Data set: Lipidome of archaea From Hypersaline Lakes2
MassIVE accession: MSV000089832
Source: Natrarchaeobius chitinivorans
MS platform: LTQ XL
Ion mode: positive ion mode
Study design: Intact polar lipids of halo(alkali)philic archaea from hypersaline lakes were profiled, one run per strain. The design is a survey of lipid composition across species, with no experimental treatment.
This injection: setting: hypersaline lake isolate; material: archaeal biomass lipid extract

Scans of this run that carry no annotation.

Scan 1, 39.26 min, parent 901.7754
|M/Z|Abund %|
|---|---|
|231.120|3|
|249.161|22|
|733.681|2|
|869.717|47|
|870.804|19|
|883.675|100|
|884.643|41|

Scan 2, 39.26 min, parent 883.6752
|M/Z|Abund %|
|---|---|
|217.045|9|
|231.097|25|
|249.057|100|
|250.137|5|
|355.344|3|
|357.285|12|
|358.390|3|
|435.486|9|
|449.380|7|
|491.547|3|
|529.325|82|
|530.381|12|
|571.459|6|
|585.454|60|
|586.496|12|
|603.443|20|
|604.414|3|
|653.640|3|

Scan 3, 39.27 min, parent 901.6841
|M/Z|Abund %|
|---|---|
|249.141|16|
|733.738|4|
|869.679|45|
|883.714|100|

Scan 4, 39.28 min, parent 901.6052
|M/Z|Abund %|
|---|---|
|249.180|15|
|733.767|3|
|869.184|5|
|869.815|34|
|883.719|100|

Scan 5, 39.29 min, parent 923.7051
|M/Z|Abund %|
|---|---|
|271.024|72|
|289.091|9|
|457.390|18|
|625.551|7|
|643.526|5|
|675.857|59|
|737.828|3|
|755.804|100|
|811.823|54|
|829.869|5|
|891.831|100|
|905.786|56|

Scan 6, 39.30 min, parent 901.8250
|M/Z|Abund %|
|---|---|
|231.000|2|
|249.010|21|
|733.744|2|
|869.642|44|
|870.739|18|
|883.610|100|
|884.659|39|

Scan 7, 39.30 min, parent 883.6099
|M/Z|Abund %|
|---|---|
|216.956|10|
|231.060|17|
|248.999|100|
|281.253|2|
|337.408|33|
|339.391|3|
|355.173|4|
|357.379|7|
|435.515|8|
|449.531|8|
|491.396|4|
|529.371|79|
|530.491|18|
|571.412|3|
|585.403|46|
|586.451|9|
|603.499|12|
|604.532|3|

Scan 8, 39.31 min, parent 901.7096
|M/Z|Abund %|
|---|---|
|231.068|2|
|249.078|16|
|733.720|3|
|869.753|46|
|883.670|100|

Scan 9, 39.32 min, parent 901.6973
|M/Z|Abund %|
|---|---|
|231.144|2|
|249.003|13|
|733.702|3|
|869.734|50|
|883.645|100|

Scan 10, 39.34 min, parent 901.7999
|M/Z|Abund %|
|---|---|
|230.978|2|
|249.086|22|
|733.775|3|
|869.670|49|
|870.773|21|
|883.626|100|
|884.666|45|

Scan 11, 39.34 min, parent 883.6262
|M/Z|Abund %|
|---|---|
|216.928|3|
|231.037|11|
|249.085|100|
|250.302|6|
|337.342|29|
|355.127|3|
|356.934|2|
|435.512|5|
|449.346|11|
|491.709|4|
|529.342|68|
|530.419|9|
|571.485|2|
|585.451|50|
|586.606|14|
|603.356|16|
|604.450|4|
|653.469|4|

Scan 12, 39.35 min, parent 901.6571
|M/Z|Abund %|
|---|---|
|249.063|13|
|733.625|2|
|869.575|36|
|883.656|100|

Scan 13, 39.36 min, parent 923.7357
|M/Z|Abund %|
|---|---|
|271.077|83|
|289.039|9|
|457.521|18|
|625.513|9|
|643.541|5|
|675.803|65|
|737.771|4|
|755.750|100|
|811.888|47|
|829.756|4|
|891.817|96|
|905.843|59|

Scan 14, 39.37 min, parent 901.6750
|M/Z|Abund %|
|---|---|
|231.097|2|
|249.088|22|
|733.646|4|
|869.708|45|
|870.848|18|
|883.678|100|
|884.806|43|

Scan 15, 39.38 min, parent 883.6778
|M/Z|Abund %|
|---|---|
|211.149|3|
|217.017|8|
|230.991|18|
|249.055|100|
|250.062|3|
|319.397|5|
|337.420|33|
|357.375|4|
|435.446|6|
|449.532|10|
|450.550|3|
|529.422|73|
|530.453|15|
|571.488|9|
|585.447|59|
|586.574|15|
|603.466|20|
|851.644|3|

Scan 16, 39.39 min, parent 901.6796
|M/Z|Abund %|
|---|---|
|249.064|14|
|733.595|2|
|869.727|51|
|883.678|100|
|884.698|2|

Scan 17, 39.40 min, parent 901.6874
|M/Z|Abund %|
|---|---|
|249.192|18|
|733.725|3|
|869.637|44|
|883.709|100|

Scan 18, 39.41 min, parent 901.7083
|M/Z|Abund %|
|---|---|
|231.171|2|
|249.010|19|
|733.651|2|
|869.648|49|
|870.737|18|
|883.688|100|
|884.718|43|

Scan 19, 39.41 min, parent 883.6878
|M/Z|Abund %|
|---|---|
|217.111|5|
|225.275|3|
|231.176|17|
|248.994|100|
|250.046|3|
|357.424|8|
|435.433|6|
|449.456|13|
|529.365|71|
|530.286|9|
|571.464|7|
|572.511|3|
|585.442|70|
|586.504|10|
|603.398|18|
|604.456|3|
|653.586|3|
|851.842|3|

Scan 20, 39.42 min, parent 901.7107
|M/Z|Abund %|
|---|---|
|249.089|17|
|733.859|3|
|869.681|43|
|883.632|100|
|884.600|2|

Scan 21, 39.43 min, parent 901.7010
|M/Z|Abund %|
|---|---|
|231.148|2|
|249.125|15|
|733.734|3|
|869.738|46|
|883.724|100|

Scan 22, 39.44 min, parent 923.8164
|M/Z|Abund %|
|---|---|
|271.065|97|
|289.061|10|
|457.430|17|
|458.473|2|
|625.503|5|
|643.520|3|
|675.861|57|
|676.920|10|
|737.827|3|
|755.731|96|
|756.777|19|
|811.808|49|
|812.909|11|
|829.805|4|
|891.862|100|
|892.878|15|
|905.836|57|
|906.893|10|

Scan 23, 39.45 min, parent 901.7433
|M/Z|Abund %|
|---|---|
|231.130|2|
|249.102|20|
|733.708|3|
|869.666|43|
|870.754|18|
|883.621|100|
|884.685|38|

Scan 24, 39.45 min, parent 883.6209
|M/Z|Abund %|
|---|---|
|183.211|2|
|217.050|4|
|231.060|19|
|248.992|100|
|337.364|32|
|338.351|3|
|357.330|3|
|435.336|7|
|450.669|3|
|491.347|3|
|529.344|90|
|530.449|12|
|571.455|5|
|585.441|65|
|586.438|10|
|603.481|18|
|653.488|3|

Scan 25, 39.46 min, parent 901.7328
|M/Z|Abund %|
|---|---|
|231.053|2|
|249.079|19|
|733.764|4|
|869.620|48|
|883.638|100|

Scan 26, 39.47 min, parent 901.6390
|M/Z|Abund %|
|---|---|
|249.083|18|
|733.685|5|
|869.675|44|
|883.579|100|

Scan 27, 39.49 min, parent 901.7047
|M/Z|Abund %|
|---|---|
|231.135|3|
|249.044|22|
|733.658|3|
|869.705|45|
|870.718|17|
|883.701|100|
|884.693|41|

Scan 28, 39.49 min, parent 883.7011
|M/Z|Abund %|
|---|---|
|217.076|3|
|231.065|13|
|249.022|100|
|250.111|4|
|337.396|30|
|339.383|3|
|356.718|2|
|435.344|6|
|529.381|71|
|530.469|16|
|571.449|6|
|584.511|2|
|585.445|52|
|586.514|5|
|603.478|21|
|604.548|3|
|653.448|6|

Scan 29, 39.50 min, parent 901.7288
|M/Z|Abund %|
|---|---|
|249.086|18|
|733.738|2|
|869.677|43|
|883.701|100|

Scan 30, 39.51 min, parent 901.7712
|M/Z|Abund %|
|---|---|
|249.136|20|
|733.717|3|
|869.736|46|
|870.676|10|
|883.695|100|
|884.752|28|

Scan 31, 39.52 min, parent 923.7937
|M/Z|Abund %|
|---|---|
|257.031|1|
|271.145|37|
|289.070|5|
|457.363|8|
|625.459|5|
|675.732|22|
|676.854|5|
|737.968|1|
|755.772|38|
|756.779|7|
|811.838|20|
|812.939|5|
|829.820|3|
|891.830|39|
|892.826|8|
|905.837|23|
|906.846|4|
|923.791|100|

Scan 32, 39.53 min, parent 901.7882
|M/Z|Abund %|
|---|---|
|231.024|2|
|249.049|21|
|733.722|3|
|869.744|43|
|870.753|20|
|883.711|100|
|884.703|42|

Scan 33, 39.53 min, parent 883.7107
|M/Z|Abund %|
|---|---|
|217.085|8|
|231.000|15|
|249.148|100|
|338.406|6|
|339.417|3|
|357.438|4|
|435.191|4|
|449.476|13|
|491.395|4|
|529.349|81|
|530.429|13|
|571.452|3|
|585.496|69|
|586.514|11|
|603.489|21|
|604.404|5|
|654.708|3|
|851.580|8|

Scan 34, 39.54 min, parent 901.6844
|M/Z|Abund %|
|---|---|
|249.103|19|
|733.798|4|
|869.607|46|
|883.558|100|

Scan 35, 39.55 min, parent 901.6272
|M/Z|Abund %|
|---|---|
|231.120|2|
|249.053|15|
|733.694|2|
|869.714|46|
|883.605|100|

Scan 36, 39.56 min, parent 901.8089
|M/Z|Abund %|
|---|---|
|231.040|2|
|249.078|23|
|733.726|2|
|869.726|47|
|870.684|18|
|883.615|100|
|884.650|46|

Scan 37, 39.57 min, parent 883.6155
|M/Z|Abund %|
|---|---|
|211.255|3|
|217.106|3|
|231.077|24|
|249.097|100|
|355.085|4|
|357.390|12|
|435.535|3|
|449.419|9|
|529.296|67|
|530.331|13|
|571.395|3|
|585.446|53|
|586.489|13|
|603.492|17|
|653.808|4|

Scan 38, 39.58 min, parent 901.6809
|M/Z|Abund %|
|---|---|
|231.161|3|
|249.092|17|
|733.770|4|
|869.791|47|
|883.657|100|

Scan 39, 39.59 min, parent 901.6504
|M/Z|Abund %|
|---|---|
|249.079|14|
|733.672|3|
|869.615|46|
|883.585|100|

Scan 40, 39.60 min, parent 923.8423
|M/Z|Abund %|
|---|---|
|271.108|42|
|289.105|6|
|457.443|8|
|458.561|1|
|625.543|3|
|643.449|3|
|675.904|24|
|676.951|2|
|755.798|38|
|756.803|7|
|811.808|18|
|812.826|3|
|829.773|2|
|891.744|41|
|892.783|5|
|905.745|27|
|906.782|4|
|923.841|100|

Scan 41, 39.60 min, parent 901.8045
|M/Z|Abund %|
|---|---|
|231.023|3|
|249.077|21|
|733.729|3|
|869.711|46|
|870.671|20|
|883.627|100|
|884.660|44|

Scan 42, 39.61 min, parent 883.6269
|M/Z|Abund %|
|---|---|
|193.018|3|
|217.062|5|
|231.076|21|
|249.059|100|
|250.005|4|
|357.355|11|
|435.431|4|
|449.503|11|
|491.573|4|
|529.371|73|
|530.409|14|
|571.476|3|
|585.433|65|
|586.565|13|
|603.419|19|
|634.976|2|

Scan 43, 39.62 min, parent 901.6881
|M/Z|Abund %|
|---|---|
|231.169|3|
|249.146|15|
|733.612|3|
|869.635|42|
|883.765|100|

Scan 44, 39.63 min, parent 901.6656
|M/Z|Abund %|
|---|---|
|249.156|16|
|733.782|3|
|869.642|40|
|883.625|100|

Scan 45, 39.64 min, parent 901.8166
|M/Z|Abund %|
|---|---|
|249.076|22|
|733.638|3|
|869.735|47|
|870.788|18|
|883.658|100|
|884.704|44|

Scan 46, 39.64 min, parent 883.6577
|M/Z|Abund %|
|---|---|
|217.031|8|
|231.106|15|
|249.085|100|
|250.073|4|
|337.364|35|
|339.399|5|
|357.415|6|
|435.424|6|
|436.368|2|
|449.491|7|
|529.341|74|
|530.475|15|
|572.240|3|
|585.403|49|
|586.376|8|
|603.491|20|
|604.503|4|
|653.557|3|

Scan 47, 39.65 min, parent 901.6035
|M/Z|Abund %|
|---|---|
|249.096|15|
|733.728|3|
|869.603|45|
|883.595|100|
|884.528|3|

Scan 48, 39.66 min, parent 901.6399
|M/Z|Abund %|
|---|---|
|231.131|2|
|249.091|19|
|733.700|3|
|869.653|49|
|883.578|100|

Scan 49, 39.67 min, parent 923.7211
|M/Z|Abund %|
|---|---|
|209.020|2|
|270.981|87|
|289.117|16|
|457.450|24|
|625.506|8|
|643.620|9|
|644.413|2|
|675.776|68|
|737.748|5|
|755.783|100|
|811.817|61|
|829.876|4|
|891.756|96|
|905.738|60|
|921.843|3|

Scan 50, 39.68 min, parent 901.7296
|M/Z|Abund %|
|---|---|
|231.080|2|
|249.107|21|
|733.747|3|
|869.682|44|
|870.812|19|
|883.627|100|
|884.650|41|

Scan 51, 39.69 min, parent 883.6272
|M/Z|Abund %|
|---|---|
|183.159|2|
|217.002|6|
|231.100|11|
|249.019|100|
|337.384|40|
|355.412|2|
|357.374|7|
|435.360|8|
|449.412|9|
|491.407|2|
|529.303|68|
|530.476|9|
|571.526|2|
|585.467|66|
|586.469|15|
|603.457|24|
|604.632|3|
|653.507|4|

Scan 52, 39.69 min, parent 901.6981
|M/Z|Abund %|
|---|---|
|249.117|15|
|733.516|2|
|869.648|43|
|883.631|100|

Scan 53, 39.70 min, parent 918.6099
|M/Z|Abund %|
|---|---|
|249.036|24|
|557.503|20|
|592.367|19|
|642.614|76|
|643.541|95|
|648.650|18|
|674.011|26|
|730.865|21|
|797.456|17|
|884.719|65|
|885.751|34|
|886.890|21|
|897.564|99|
|898.574|100|
|899.481|21|
|900.466|29|
|901.831|84|
|916.865|49|

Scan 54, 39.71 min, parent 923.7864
|M/Z|Abund %|
|---|---|
|257.051|2|
|271.033|83|
|289.080|12|
|457.451|18|
|625.583|7|
|643.542|13|
|644.496|4|
|675.830|47|
|737.800|4|
|755.716|100|
|811.788|54|
|829.870|6|
|891.789|97|
|905.806|54|
|921.742|5|

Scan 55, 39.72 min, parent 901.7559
|M/Z|Abund %|
|---|---|
|231.157|2|
|249.061|22|
|733.629|3|
|869.629|47|
|870.768|20|
|883.604|100|
|884.664|40|

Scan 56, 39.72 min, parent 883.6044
|M/Z|Abund %|
|---|---|
|197.154|3|
|217.037|9|
|231.076|16|
|235.221|2|
|249.148|100|
|319.248|5|
|338.391|6|
|435.530|12|
|449.472|9|
|491.571|3|
|529.352|75|
|530.502|11|
|571.612|7|
|585.541|64|
|586.644|10|
|603.417|22|
|604.562|3|
|851.629|3|

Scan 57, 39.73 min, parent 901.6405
|M/Z|Abund %|
|---|---|
|249.122|18|
|733.644|3|
|869.727|47|
|883.759|100|

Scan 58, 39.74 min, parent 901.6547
|M/Z|Abund %|
|---|---|
|249.103|15|
|733.620|2|
|869.734|40|
|883.711|100|

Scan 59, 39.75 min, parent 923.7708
|M/Z|Abund %|
|---|---|
|271.051|80|
|289.112|8|
|457.532|17|
|625.535|7|
|643.532|13|
|644.551|4|
|675.880|49|
|737.788|3|
|755.857|91|
|811.748|48|
|829.898|6|
|849.850|2|
|891.782|100|
|905.830|57|
|921.790|8|

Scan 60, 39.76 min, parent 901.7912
|M/Z|Abund %|
|---|---|
|231.099|3|
|249.064|23|
|733.681|3|
|869.769|46|
|870.700|19|
|883.728|100|
|884.647|43|
